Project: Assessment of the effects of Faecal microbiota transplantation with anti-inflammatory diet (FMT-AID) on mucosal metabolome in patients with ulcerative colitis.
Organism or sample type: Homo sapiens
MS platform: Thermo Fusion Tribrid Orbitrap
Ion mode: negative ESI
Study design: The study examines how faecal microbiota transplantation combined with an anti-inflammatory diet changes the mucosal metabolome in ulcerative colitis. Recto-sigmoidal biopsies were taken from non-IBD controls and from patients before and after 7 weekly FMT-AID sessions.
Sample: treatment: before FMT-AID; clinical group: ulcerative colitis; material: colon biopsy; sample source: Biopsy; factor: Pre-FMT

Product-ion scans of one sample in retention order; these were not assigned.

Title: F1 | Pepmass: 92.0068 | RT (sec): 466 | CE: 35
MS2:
52.237/10000  62.323/9473
END

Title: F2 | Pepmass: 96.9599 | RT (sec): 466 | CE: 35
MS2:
50.622/201  56.104/174  66.580/181  78.959/4395  79.957/4639  96.960/10000
END

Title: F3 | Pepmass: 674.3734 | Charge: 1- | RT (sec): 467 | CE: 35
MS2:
86.948/4177  128.035/5024  130.087/10000  164.072/8340  174.088/4463  184.072/9292  212.104/5342  300.168/5176  321.693/3911  323.075/4031
417.214/5034  445.472/3894  582.326/4482  674.364/6128
END

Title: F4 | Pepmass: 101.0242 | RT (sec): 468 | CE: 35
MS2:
57.034/9474  83.931/10000
END

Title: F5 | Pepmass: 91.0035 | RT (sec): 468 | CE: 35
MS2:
52.435/8901  53.663/9448  54.653/8428  55.858/9365  81.372/10000
END

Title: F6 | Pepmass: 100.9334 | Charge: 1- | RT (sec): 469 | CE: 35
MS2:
83.931/7729  100.933/10000
END

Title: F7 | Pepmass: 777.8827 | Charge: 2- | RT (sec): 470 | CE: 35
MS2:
73.041/5283  88.040/10000  103.051/8418  110.025/3167  151.087/4500  173.533/4250  173.543/8330  226.119/3503  231.124/8271  314.220/3984
411.237/3667  431.204/3005  587.295/4138  687.348/3977
END

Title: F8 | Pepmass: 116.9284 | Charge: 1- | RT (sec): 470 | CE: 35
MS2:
59.014/139  71.050/265  73.029/494  99.925/10000  100.926/274  116.928/8433
END

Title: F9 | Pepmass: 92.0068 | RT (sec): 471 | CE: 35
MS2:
52.204/9019  53.204/10000  59.582/9165  73.844/8994  79.921/8657  85.653/9331
END

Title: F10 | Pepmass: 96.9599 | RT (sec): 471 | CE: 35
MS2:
55.455/204  58.422/186  61.750/213  76.556/209  77.809/210  78.959/4949  79.957/4451  85.853/177  93.344/210  96.960/10000
END

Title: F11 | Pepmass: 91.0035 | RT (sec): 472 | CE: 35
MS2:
50.335/8784  53.790/9395  56.290/9287  62.456/8276  63.015/8472  63.664/8911  74.597/9097  85.913/10000
END

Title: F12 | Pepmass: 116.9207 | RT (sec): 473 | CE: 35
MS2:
71.050/221  73.029/646  99.926/10000  100.926/337
END

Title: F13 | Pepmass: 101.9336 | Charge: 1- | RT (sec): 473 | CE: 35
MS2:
57.571/9814  63.357/9141  65.257/8057  65.618/7734  69.271/10000  71.573/8369  96.119/8223  100.181/8970
END

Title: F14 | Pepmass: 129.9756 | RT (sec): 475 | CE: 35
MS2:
61.988/10000  68.065/120  88.040/493  100.933/800
END

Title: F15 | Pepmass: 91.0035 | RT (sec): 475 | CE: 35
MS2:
50.325/9126  55.287/7852  66.248/8096  71.133/9878  76.051/7866  77.082/10000  78.398/8765  84.956/7588
END

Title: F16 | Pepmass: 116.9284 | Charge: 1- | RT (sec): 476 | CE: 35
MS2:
59.014/134  71.050/198  73.029/627  99.925/10000  100.926/288  116.928/8496
END

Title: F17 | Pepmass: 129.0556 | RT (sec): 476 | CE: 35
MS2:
61.988/1133  85.029/606  97.931/1152  98.939/10000  105.061/357  129.056/1287
END

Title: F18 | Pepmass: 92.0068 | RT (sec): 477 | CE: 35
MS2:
50.839/8203  52.657/9199  56.724/8398  65.123/8672  70.660/9404  73.002/7739  77.401/7998  84.229/10000
END

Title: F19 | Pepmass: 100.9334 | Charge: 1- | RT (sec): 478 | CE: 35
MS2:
52.919/1941  83.931/4292  84.917/2072  100.933/10000
END

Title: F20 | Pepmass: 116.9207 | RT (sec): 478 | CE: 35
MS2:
71.050/250  73.029/631  99.925/10000  100.926/269
END

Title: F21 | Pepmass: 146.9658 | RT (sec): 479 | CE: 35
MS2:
59.014/536  61.988/10000  79.950/309  102.932/540  141.913/292  143.984/339
END

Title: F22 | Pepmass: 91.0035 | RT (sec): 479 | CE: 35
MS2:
52.661/9155  56.483/8276  60.170/8770  63.784/10000  75.611/9727  84.146/8999
END

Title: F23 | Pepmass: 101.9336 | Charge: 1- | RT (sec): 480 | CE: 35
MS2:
54.034/9902  87.957/9951  100.053/10000
END

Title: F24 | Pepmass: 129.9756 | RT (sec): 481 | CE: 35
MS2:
59.018/210  61.988/10000  76.011/206  84.065/210  88.040/858  100.933/1035
END

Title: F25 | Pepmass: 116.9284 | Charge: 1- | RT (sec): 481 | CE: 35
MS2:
59.014/110  71.050/256  73.029/746  99.926/10000  100.926/222  116.928/8223
END

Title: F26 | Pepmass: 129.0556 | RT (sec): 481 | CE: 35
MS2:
61.988/526  67.059/471  85.029/1039  97.931/580  98.939/10000  109.045/526  123.038/481  129.055/1148
END

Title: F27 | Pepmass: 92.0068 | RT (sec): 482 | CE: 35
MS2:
50.265/7529  55.847/10000  60.586/7729  61.633/7549  77.695/8506  78.622/8501  81.017/8691
END

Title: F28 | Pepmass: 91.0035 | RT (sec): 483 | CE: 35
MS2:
55.447/8481  58.591/10000  73.463/8398  79.390/9663  88.772/9438
END

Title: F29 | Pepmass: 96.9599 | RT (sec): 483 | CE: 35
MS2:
61.049/206  78.959/5371  79.957/4373  96.960/10000
END

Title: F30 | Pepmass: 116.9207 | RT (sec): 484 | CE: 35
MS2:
71.050/248  73.029/523  99.926/10000  100.926/281
END

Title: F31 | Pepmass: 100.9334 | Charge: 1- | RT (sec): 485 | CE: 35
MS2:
54.064/2258  57.034/2529  64.031/1921  64.060/2198  83.931/3955  100.933/10000
END

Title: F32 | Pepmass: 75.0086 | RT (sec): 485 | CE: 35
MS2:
52.611/700  75.008/10000
END

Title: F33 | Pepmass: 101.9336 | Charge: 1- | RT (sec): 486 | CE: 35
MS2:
78.837/8831  95.875/8389  100.077/10000
END

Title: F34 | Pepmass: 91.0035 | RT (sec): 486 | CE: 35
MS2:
53.820/10000  56.100/7349  57.554/9004  61.357/7412
END

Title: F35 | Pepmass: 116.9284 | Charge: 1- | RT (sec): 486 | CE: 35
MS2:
71.050/295  73.029/670  99.926/10000  100.926/307  116.928/8784
END

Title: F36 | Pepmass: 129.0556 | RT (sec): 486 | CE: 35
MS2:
61.988/837  73.924/373  85.029/659  97.931/1191  98.939/10000  129.055/971
END

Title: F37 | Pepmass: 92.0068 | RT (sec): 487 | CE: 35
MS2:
64.024/7271  65.919/7275  74.438/7905  75.915/8105  77.750/10000  86.275/8408
END

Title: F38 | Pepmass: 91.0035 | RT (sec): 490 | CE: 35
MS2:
58.487/8403  60.441/8896  67.826/9429  73.932/8027  77.681/9585  80.811/9043  85.487/10000
END

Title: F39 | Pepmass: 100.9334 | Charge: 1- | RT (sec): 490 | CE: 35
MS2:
65.920/2189  77.929/2106  83.931/5796  100.933/10000
END

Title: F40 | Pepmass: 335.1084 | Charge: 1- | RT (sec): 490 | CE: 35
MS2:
97.074/5332  100.933/5903  124.068/5015  149.114/5405  261.891/10000  311.285/5596  313.370/5088
END

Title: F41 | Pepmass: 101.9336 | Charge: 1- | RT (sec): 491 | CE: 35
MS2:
69.157/10000  86.610/9492  99.926/9595
END

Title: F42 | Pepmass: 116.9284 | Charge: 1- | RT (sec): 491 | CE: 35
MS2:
71.050/196  73.029/670  99.925/10000  100.926/337  116.928/9746
END

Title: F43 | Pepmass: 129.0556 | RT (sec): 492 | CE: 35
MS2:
61.988/701  70.012/334  85.029/493  97.931/823  98.939/10000  103.917/369  116.968/345  121.065/358  121.879/422  129.055/804
END

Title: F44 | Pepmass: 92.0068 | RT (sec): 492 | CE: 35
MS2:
51.830/7832  52.281/8086  53.416/7383  56.568/6841  57.105/7617  57.163/8276  61.610/7905  64.542/7080  84.440/10000
END

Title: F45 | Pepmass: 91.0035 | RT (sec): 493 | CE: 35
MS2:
50.951/7715  56.078/8232  66.404/6938  76.163/7378  79.316/9312  80.804/10000  84.101/8584  88.791/7075
END

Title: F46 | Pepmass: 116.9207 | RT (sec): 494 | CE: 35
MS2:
71.050/258  73.029/583  99.926/10000  100.926/282
END

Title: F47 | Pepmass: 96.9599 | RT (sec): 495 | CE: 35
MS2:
50.921/249  56.065/285  78.959/5757  79.957/4595  96.960/10000
END

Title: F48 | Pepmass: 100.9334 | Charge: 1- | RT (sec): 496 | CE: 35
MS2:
56.480/1484  61.254/1691  83.931/4675  100.933/10000
END

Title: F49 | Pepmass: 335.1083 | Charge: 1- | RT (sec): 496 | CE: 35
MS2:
51.913/2321  63.951/2520  73.988/2307  100.933/5864  132.022/2527  192.786/2539  243.880/6567  261.891/10000
END

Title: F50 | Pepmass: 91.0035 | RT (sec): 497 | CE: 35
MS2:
51.316/8569  56.511/8228  61.059/8672  61.164/7920  63.901/7998  71.316/10000  79.461/8926
END

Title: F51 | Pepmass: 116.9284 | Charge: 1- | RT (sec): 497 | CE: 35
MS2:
71.050/211  73.029/557  99.925/10000  100.926/272  116.928/8765
END

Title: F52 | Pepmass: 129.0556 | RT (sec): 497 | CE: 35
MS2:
61.988/826  66.890/355  85.029/512  92.997/368  97.931/1164  98.939/10000  129.055/1042
END

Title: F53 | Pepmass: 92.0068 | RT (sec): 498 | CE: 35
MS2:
56.232/8213  60.076/9497  62.078/8965  66.143/8423  70.709/10000  87.087/9272  88.384/8442
END

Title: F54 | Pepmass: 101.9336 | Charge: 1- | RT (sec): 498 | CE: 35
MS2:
67.496/8428  73.332/10000  75.646/9390  82.546/8984  89.407/9341  95.428/8135  97.939/7759  101.933/9922
END

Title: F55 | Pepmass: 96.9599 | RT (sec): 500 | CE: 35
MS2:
78.959/6221  79.957/5273  88.869/291  96.960/10000
END

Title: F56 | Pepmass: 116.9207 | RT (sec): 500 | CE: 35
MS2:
71.050/227  73.029/479  99.926/10000  100.926/307
END

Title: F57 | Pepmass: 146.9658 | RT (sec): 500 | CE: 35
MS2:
59.014/358  60.893/208  61.988/10000  102.932/432  102.937/307  106.131/222
END

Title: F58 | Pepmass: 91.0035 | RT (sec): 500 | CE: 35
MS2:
59.546/8882  59.548/10000
END

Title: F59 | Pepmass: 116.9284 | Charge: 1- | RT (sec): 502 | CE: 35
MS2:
71.050/202  73.029/658  99.926/10000  100.926/394  116.928/9199
END

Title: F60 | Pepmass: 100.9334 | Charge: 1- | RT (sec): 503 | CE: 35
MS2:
52.039/2144  59.064/1807  73.062/1948  83.931/3147  100.933/10000
END

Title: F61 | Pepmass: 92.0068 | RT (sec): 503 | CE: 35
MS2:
50.759/8730  53.617/8696  63.693/9160  64.497/9385  67.614/7974  79.347/10000  80.508/8345
END

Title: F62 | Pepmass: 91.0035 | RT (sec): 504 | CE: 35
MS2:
53.956/8584  75.675/8325  77.293/10000
END

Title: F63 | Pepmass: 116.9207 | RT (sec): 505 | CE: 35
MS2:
59.014/142  71.050/157  73.029/635  99.926/10000  100.926/274
END

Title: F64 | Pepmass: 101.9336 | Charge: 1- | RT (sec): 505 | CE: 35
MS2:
57.035/9990  58.854/8018  62.488/10000  85.093/9634  91.456/9082
END

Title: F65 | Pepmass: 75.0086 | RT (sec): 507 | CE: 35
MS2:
54.448/1328  55.909/1290  66.194/1348  67.491/1281  75.008/10000
END

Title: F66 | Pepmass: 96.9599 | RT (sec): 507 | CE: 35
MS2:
52.268/331  65.198/294  77.866/368  78.959/6250  79.957/4788  82.502/329  90.141/377  91.723/339  94.148/289  96.960/10000
END

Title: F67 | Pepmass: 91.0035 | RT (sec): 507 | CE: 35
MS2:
74.141/10000  76.964/7871  79.365/7812  80.764/7324
END

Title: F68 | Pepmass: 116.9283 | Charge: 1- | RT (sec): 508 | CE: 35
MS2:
59.014/106  71.050/260  73.029/526  99.926/10000  100.926/315  116.928/8159
END

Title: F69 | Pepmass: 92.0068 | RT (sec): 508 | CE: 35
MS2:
50.893/6494  62.135/7725  64.579/6694  64.895/7817  76.741/10000
END

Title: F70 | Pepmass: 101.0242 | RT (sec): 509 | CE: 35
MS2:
57.034/6460  83.931/10000  101.024/6125
END

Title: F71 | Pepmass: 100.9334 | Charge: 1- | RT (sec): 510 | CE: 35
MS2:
83.931/6118  85.500/1858  88.240/1810  100.933/10000
END

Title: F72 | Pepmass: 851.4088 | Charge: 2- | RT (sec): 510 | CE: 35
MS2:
115.087/3572  124.040/2849  128.035/3987  147.045/4451  153.067/2358  164.071/10000  166.062/5688  167.046/2615  173.538/6318  184.073/6069
214.156/2769  288.135/3386  332.125/7866  362.136/1980
END

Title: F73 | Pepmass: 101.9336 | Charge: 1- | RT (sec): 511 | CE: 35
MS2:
53.716/8950  54.331/7886  54.507/8086  57.978/10000  67.046/9189  70.704/9722
END

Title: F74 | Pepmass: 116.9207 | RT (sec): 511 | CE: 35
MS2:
71.050/192  73.029/510  99.925/10000  100.926/313
END

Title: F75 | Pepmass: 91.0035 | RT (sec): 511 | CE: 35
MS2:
51.002/10000  76.652/9814  89.229/9858
END

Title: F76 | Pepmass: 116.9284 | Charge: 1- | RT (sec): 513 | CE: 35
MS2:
71.050/151  73.029/511  99.925/10000  100.926/338  116.928/8931
END

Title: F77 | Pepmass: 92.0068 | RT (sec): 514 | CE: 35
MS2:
53.517/9282  64.936/10000  70.416/9683  87.855/8726
END

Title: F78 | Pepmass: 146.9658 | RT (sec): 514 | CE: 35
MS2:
59.014/205  61.988/10000  85.895/222  101.024/228  102.932/586  135.094/175
END

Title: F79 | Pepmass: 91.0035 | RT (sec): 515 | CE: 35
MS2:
66.757/7749  70.811/10000
END

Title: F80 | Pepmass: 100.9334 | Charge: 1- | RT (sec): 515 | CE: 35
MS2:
83.931/4224  87.883/1516  95.044/1813  100.933/10000
END

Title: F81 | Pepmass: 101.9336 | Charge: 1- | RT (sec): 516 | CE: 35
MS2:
74.053/7876  92.065/7496  99.926/10000  101.933/7582
END

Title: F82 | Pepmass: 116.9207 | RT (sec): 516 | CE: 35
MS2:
71.050/173  73.029/627  89.024/116  99.925/10000  100.926/353
END

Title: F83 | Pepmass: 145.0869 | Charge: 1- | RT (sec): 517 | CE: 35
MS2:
83.931/434  99.081/679  99.925/1043  100.933/10000  101.934/452  115.921/232  116.928/267  145.087/288
END

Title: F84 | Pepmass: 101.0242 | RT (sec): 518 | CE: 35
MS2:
57.034/5230  83.931/10000  101.024/4147
END

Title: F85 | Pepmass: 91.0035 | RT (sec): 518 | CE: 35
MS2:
51.863/10000  52.138/8447  56.053/9102  57.638/8457
END

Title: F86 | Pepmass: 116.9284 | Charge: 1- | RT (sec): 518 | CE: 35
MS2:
71.050/158  73.029/451  99.925/10000  100.926/418  116.928/8564
END

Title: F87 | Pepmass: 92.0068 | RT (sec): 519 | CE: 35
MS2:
53.032/9453  64.499/10000  64.598/8955  70.655/9795  75.012/9150
END

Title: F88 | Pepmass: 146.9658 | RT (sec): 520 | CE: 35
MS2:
61.988/10000  67.101/198  71.957/184  73.014/197  102.932/730  104.021/197
END

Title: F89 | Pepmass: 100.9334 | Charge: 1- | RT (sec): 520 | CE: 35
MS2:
83.931/5571  94.061/1451  100.933/10000
END

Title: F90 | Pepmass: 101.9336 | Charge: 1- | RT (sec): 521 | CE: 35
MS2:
52.314/8188  53.902/9224  54.479/10000  59.714/8418  63.337/8472  64.536/9131  67.096/8613  88.062/9336
END

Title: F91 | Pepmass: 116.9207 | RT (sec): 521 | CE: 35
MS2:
59.014/100  71.050/166  73.029/419  99.926/10000  100.926/399
END
